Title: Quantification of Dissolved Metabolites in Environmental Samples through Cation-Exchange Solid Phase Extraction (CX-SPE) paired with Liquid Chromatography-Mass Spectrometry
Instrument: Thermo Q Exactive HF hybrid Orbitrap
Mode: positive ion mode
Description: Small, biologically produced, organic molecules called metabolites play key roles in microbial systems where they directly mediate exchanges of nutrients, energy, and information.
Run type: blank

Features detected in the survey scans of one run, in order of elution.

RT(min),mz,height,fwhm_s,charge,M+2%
1.43,369.217,2.5e4,6,-,-
1.43,223.063,2.3e4,7,-,-
1.43,411.261,2.1e4,4,-,-
1.44,356.132,9.8e4,10,-,-
1.44,169.086,5.1e4,6,-,-
1.44,311.164,4.7e4,9,-,-
1.44,356.222,4.3e4,7,-,-
1.44,269.141,2.4e4,5,-,-
1.44,382.201,2.3e4,46,-,-
1.44,226.211,1.9e4,24,-,-
1.46,236.165,1.3e5,8,-,-
1.46,309.148,4.1e4,8,-,-
1.46,326.085,3.8e4,6,-,-
1.46,342.116,3.4e4,7,-,-
1.46,284.222,3.1e4,6,-,-
1.46,315.159,3.1e4,13,-,-
1.46,366.211,2.8e4,55,-,-
1.46,391.190,2.8e4,25,-,-
1.46,269.175,2.4e4,7,-,-
1.46,256.133,2.2e4,8,-,-
1.47,422.142,8.9e4,8,-,-
1.47,305.115,5.3e4,7,-,-
1.47,340.191,3.0e4,6,-,-
1.47,330.264,2.8e4,7,-,-
1.47,364.197,2.4e4,5,-,-
1.47,362.196,2.2e4,4,-,-
1.47,303.159,2.1e4,6,-,-
1.47,319.139,1.9e4,6,-,-
1.49,341.219,1.4e5,7,-,-
1.49,328.223,1.1e5,6,-,-
1.49,283.165,8.8e4,7,-,-
1.49,239.106,7.8e4,5,-,-
1.49,141.030,5.1e4,7,-,-
1.49,312.159,4.3e4,15,-,-
1.49,279.138,3.6e4,7,-,-
1.49,304.175,3.4e4,28,-,-
1.49,310.144,3.3e4,9,-,-
1.49,590.064,2.8e4,79,-,-
1.49,344.186,2.8e4,7,-,-
1.49,370.202,2.4e4,5,-,-
1.49,354.171,2.1e4,4,-,-
1.49,149.060,2.1e4,18,-,-
1.49,299.162,2.1e4,11,-,-
1.50,415.212,1.3e5,21,1,-
1.50,432.238,1.3e5,19,-,-
1.50,460.270,1.1e5,19,1,-
1.50,297.149,5.0e4,8,-,-
1.50,295.133,3.8e4,17,-,-
1.50,287.164,3.8e4,8,-,-
1.50,314.175,3.7e4,17,-,-
1.50,269.211,3.5e4,6,-,-
1.50,314.085,3.4e4,5,-,-
1.50,267.196,3.0e4,8,-,-
1.50,301.143,2.8e4,9,-,-
1.50,249.185,2.3e4,4,-,-
1.50,227.322,2.2e4,6,-,-
1.50,288.181,1.9e4,7,-,-
1.52,272.186,1.4e5,7,-,-
1.52,300.159,1.0e5,9,-,-
1.52,281.117,7.7e4,15,-,-
1.52,313.212,5.5e4,6,-,-
1.52,273.148,4.5e4,19,-,-
1.52,326.175,4.4e4,10,-,-
1.52,239.164,4.0e4,11,-,-
1.52,275.164,3.8e4,8,-,-
1.52,278.118,3.5e4,7,-,-
1.52,328.155,3.2e4,12,-,-
1.52,358.201,3.0e4,11,-,-
1.52,342.170,2.9e4,8,-,-
1.52,358.164,2.9e4,11,-,-
1.52,356.187,2.8e4,7,-,-
1.52,143.118,2.3e4,40,-,-
1.52,388.211,2.1e4,8,-,-
1.54,277.084,6.6e4,6,-,-
1.54,151.098,4.3e4,43,-,-
1.54,251.107,4.1e4,13,-,-
1.54,247.165,3.5e4,13,-,-
1.55,261.149,4.7e4,11,-,-
1.55,269.117,4.5e4,12,-,-
1.55,270.157,3.5e4,8,-,-
1.55,289.143,3.4e4,8,-,-
1.55,276.102,3.3e4,7,-,-
1.55,345.181,2.5e4,67,-,-
1.57,322.051,7.3e4,6,-,-
1.57,327.207,5.0e4,19,-,-
1.57,309.112,3.2e4,9,-,-
1.58,314.211,6.0e4,12,-,-
1.58,258.206,3.6e4,11,-,-
1.58,171.138,3.6e4,10,-,-
1.58,433.241,3.5e4,12,-,-
1.58,243.138,3.3e4,6,-,-
1.58,213.148,2.3e4,6,-,-
1.60,191.128,1.3e5,16,-,-
1.60,105.045,1.3e5,45,-,-
1.60,282.113,4.3e4,6,-,-
1.60,299.128,3.9e4,9,-,-
1.60,286.201,3.3e4,20,-,-
1.60,285.149,3.1e4,13,-,-
1.60,205.144,2.9e4,8,-,-
1.60,237.148,2.9e4,7,-,-
